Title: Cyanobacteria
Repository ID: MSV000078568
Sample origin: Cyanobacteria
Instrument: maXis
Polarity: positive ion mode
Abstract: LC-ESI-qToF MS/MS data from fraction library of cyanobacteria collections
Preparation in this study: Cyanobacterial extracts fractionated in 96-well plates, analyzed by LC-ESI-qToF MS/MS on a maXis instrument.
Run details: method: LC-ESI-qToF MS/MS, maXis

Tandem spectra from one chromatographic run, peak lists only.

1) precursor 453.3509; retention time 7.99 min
453.353 / 100;
136.087 / 4;
413.276 / 2;
193.104 / 2;
364.228 / 2;
257.229 / 2;
336.910 / 2;
137.084 / 2;
251.096 / 2;
319.165 / 2;
421.772 / 2;
160.086 / 2;
271.086 / 2;
113.129 / 2

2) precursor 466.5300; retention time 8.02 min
466.534 / 100;
463.334 / 13;
464.771 / 10;
327.990 / 9;
105.067 / 8;
463.276 / 8;
226.945 / 8;
463.771 / 8;
390.233 / 7;
157.104 / 7;
237.089 / 7;
463.801 / 7;
263.165 / 7;
291.149 / 6

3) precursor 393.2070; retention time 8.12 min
393.211 / 100;
149.022 / 15;
220.917 / 11;
242.104 / 9;
172.112 / 9;
262.185 / 9;
239.960 / 8;
362.197 / 8;
375.196 / 8;
164.116 / 7;
373.271 / 7;
390.292 / 7;
150.028 / 7;
220.137 / 7

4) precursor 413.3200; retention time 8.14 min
413.322 / 100;
216.959 / 8;
380.368 / 7;
370.273 / 6;
411.078 / 6;
219.904 / 6;
295.197 / 6;
203.907 / 6;
324.223 / 6;
361.109 / 6;
411.284 / 6;
349.021 / 6;
119.082 / 5;
253.949 / 5

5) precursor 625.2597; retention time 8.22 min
625.265 / 100;
547.231 / 48;
623.250 / 47;
424.895 / 38;
548.250 / 27;
226.953 / 25;
623.373 / 21;
243.130 / 18;
551.250 / 17;
623.460 / 17;
621.481 / 17;
412.258 / 16;
105.071 / 16;
243.950 / 16

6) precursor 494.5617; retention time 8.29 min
494.565 / 100;
288.916 / 11;
310.870 / 5;
491.539 / 5;
361.222 / 4;
270.310 / 4;
289.917 / 4;
281.901 / 4;
293.214 / 4;
423.114 / 4;
441.784 / 4;
214.184 / 4;
313.275 / 4;
395.214 / 4

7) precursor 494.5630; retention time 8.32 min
494.564 / 100;
288.921 / 7;
491.305 / 5;
226.950 / 4;
362.918 / 4;
491.396 / 3;
270.319 / 3;
123.081 / 3;
310.190 / 3;
425.931 / 3;
271.308 / 2;
328.198 / 2;
471.248 / 2;
478.214 / 2

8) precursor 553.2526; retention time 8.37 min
553.255 / 100;
551.351 / 27;
481.174 / 8;
550.392 / 6;
377.180 / 6;
518.996 / 6;
129.063 / 6;
551.506 / 5;
167.107 / 5;
366.903 / 5;
516.156 / 5;
270.126 / 5;
439.861 / 5;
299.363 / 5

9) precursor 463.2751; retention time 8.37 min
155.156 / 100;
394.213 / 93;
291.162 / 89;
298.159 / 89;
393.897 / 89;
229.082 / 82;
226.954 / 78;
125.056 / 76;
359.684 / 71;
388.696 / 71;
348.222 / 67;
447.373 / 64;
460.343 / 55

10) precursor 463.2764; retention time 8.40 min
270.306 / 100;
242.287 / 97;
240.891 / 74;
368.254 / 64;
424.195 / 64;
96.079 / 62;
343.163 / 62;
461.327 / 62;
445.183 / 60;
459.490 / 58;
330.909 / 55;
389.187 / 53;
449.392 / 52;
133.108 / 51

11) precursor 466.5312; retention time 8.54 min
466.533 / 100;
242.286 / 17;
463.304 / 9;
381.167 / 5;
264.934 / 5;
108.045 / 5;
259.103 / 5;
464.292 / 5;
463.774 / 5;
399.785 / 5;
433.253 / 4;
464.343 / 4;
400.215 / 4;
197.915 / 4

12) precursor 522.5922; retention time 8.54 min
522.595 / 100;
270.312 / 6;
485.291 / 6;
221.150 / 5;
519.825 / 5;
498.667 / 5;
230.926 / 5;
145.177 / 5;
289.178 / 5;
273.128 / 5;
471.284 / 5;
485.098 / 5;
129.985 / 4;
424.158 / 4

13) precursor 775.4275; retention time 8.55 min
399.210 / 100;
400.212 / 25;
772.481 / 17;
226.953 / 14;
156.139 / 11;
401.201 / 11;
218.080 / 8;
399.265 / 8;
772.529 / 7;
661.942 / 7;
227.953 / 7;
402.204 / 7;
350.894 / 7;
712.450 / 7

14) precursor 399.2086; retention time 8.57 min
399.211 / 100;
358.216 / 2;
95.088 / 2;
201.786 / 2;
129.983 / 2;
362.179 / 2;
381.228 / 2;
300.949 / 2;
231.082 / 1;
321.254 / 1;
156.134 / 1;
356.084 / 1;
267.275 / 1;
280.932 / 1

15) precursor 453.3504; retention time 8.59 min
453.354 / 100;
451.237 / 13;
157.128 / 10;
451.246 / 10;
223.909 / 8;
414.738 / 8;
451.330 / 7;
205.199 / 7;
321.815 / 7;
341.822 / 7;
283.172 / 7;
130.965 / 7;
387.224 / 6;
424.228 / 6

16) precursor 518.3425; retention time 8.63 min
254.145 / 100;
518.338 / 99;
507.887 / 78;
288.914 / 71;
516.395 / 70;
502.863 / 66;
516.349 / 66;
507.354 / 64;
193.092 / 63;
242.280 / 63;
347.086 / 63;
260.219 / 61;
289.100 / 61;
516.287 / 58

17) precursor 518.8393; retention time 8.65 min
516.392 / 100;
412.672 / 83;
155.141 / 82;
270.309 / 77;
515.834 / 76;
498.346 / 70;
513.328 / 68;
516.357 / 68;
243.940 / 65;
415.252 / 64;
503.308 / 62;
452.230 / 61;
515.377 / 61;
266.185 / 55

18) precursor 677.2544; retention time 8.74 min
677.258 / 100;
591.246 / 16;
597.285 / 13;
643.429 / 12;
589.258 / 11;
586.223 / 11;
568.242 / 11;
163.122 / 10;
285.945 / 10;
675.479 / 10;
133.085 / 10;
191.173 / 9;
284.832 / 9;
673.432 / 9

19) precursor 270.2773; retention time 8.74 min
270.278 / 100;
189.878 / 10;
246.296 / 9;
244.099 / 9;
135.945 / 8;
268.088 / 7;
156.959 / 7;
223.212 / 7;
255.852 / 7;
149.137 / 7;
229.073 / 7;
113.093 / 6;
219.089 / 6;
135.115 / 6

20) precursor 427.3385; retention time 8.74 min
427.339 / 100;
226.953 / 14;
409.349 / 8;
288.917 / 8;
294.186 / 8;
114.143 / 8;
425.231 / 8;
212.116 / 8;
425.268 / 8;
314.230 / 7;
397.286 / 7;
425.302 / 7;
188.996 / 6;
360.703 / 6

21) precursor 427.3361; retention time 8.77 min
427.339 / 100;
393.360 / 8;
147.121 / 7;
310.042 / 6;
288.912 / 5;
388.284 / 5;
247.234 / 5;
360.250 / 4;
363.707 / 4;
424.269 / 4;
349.266 / 4;
401.243 / 4;
425.341 / 4;
293.152 / 4

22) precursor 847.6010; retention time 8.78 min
847.608 / 100;
439.381 / 10;
551.445 / 9;
185.096 / 9;
787.575 / 9;
788.592 / 8;
421.187 / 8;
590.809 / 8;
221.109 / 8;
529.541 / 8;
707.910 / 8;
845.404 / 8;
257.040 / 7;
431.312 / 7

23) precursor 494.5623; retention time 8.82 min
494.565 / 100;
288.923 / 4;
492.289 / 3;
226.950 / 2;
479.371 / 2;
241.042 / 2;
268.297 / 2;
285.191 / 2;
356.910 / 2;
183.105 / 2;
458.406 / 2;
281.112 / 2;
429.058 / 2;
436.315 / 2

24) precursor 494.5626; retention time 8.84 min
494.564 / 100;
288.917 / 4;
453.794 / 3;
479.368 / 3;
226.949 / 3;
492.542 / 3;
463.281 / 2;
464.272 / 2;
411.344 / 2;
416.097 / 2;
412.142 / 2;
127.052 / 2;
324.219 / 2;
425.351 / 2

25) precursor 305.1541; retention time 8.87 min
305.156 / 100;
303.138 / 25;
303.108 / 10;
303.201 / 8;
172.828 / 7;
284.177 / 7;
302.120 / 6;
174.131 / 6;
282.194 / 6;
282.696 / 6;
199.149 / 6;
160.111 / 6;
191.177 / 6;
204.866 / 6

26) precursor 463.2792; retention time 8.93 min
242.282 / 100;
235.204 / 81;
393.217 / 70;
403.493 / 69;
141.133 / 67;
276.122 / 67;
398.889 / 67;
208.982 / 66;
293.053 / 64;
155.141 / 63;
448.387 / 61;
165.088 / 59;
408.402 / 59;
461.191 / 59

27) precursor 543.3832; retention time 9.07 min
543.388 / 100;
391.179 / 11;
423.311 / 10;
231.134 / 10;
508.465 / 9;
509.408 / 9;
273.051 / 9;
541.417 / 9;
408.209 / 9;
490.257 / 8;
524.873 / 8;
415.467 / 8;
508.277 / 8;
359.875 / 8

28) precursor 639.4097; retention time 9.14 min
639.409 / 100;
637.432 / 21;
226.955 / 17;
636.379 / 14;
191.189 / 13;
502.862 / 13;
187.148 / 12;
270.273 / 12;
562.439 / 12;
375.213 / 12;
199.092 / 11;
345.208 / 11;
434.853 / 11;
438.892 / 11

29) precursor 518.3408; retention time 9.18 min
518.344 / 100;
226.950 / 73;
222.074 / 64;
516.378 / 53;
147.957 / 47;
342.230 / 41;
173.097 / 40;
350.177 / 39;
162.053 / 38;
515.361 / 38;
159.113 / 37;
255.087 / 37;
294.875 / 35;
439.305 / 35

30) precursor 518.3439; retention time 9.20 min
518.347 / 100;
270.310 / 31;
349.176 / 30;
440.352 / 30;
515.344 / 30;
290.089 / 29;
516.258 / 26;
276.085 / 25;
145.059 / 24;
226.951 / 23;
216.920 / 23;
434.225 / 22;
444.509 / 21;
293.219 / 21
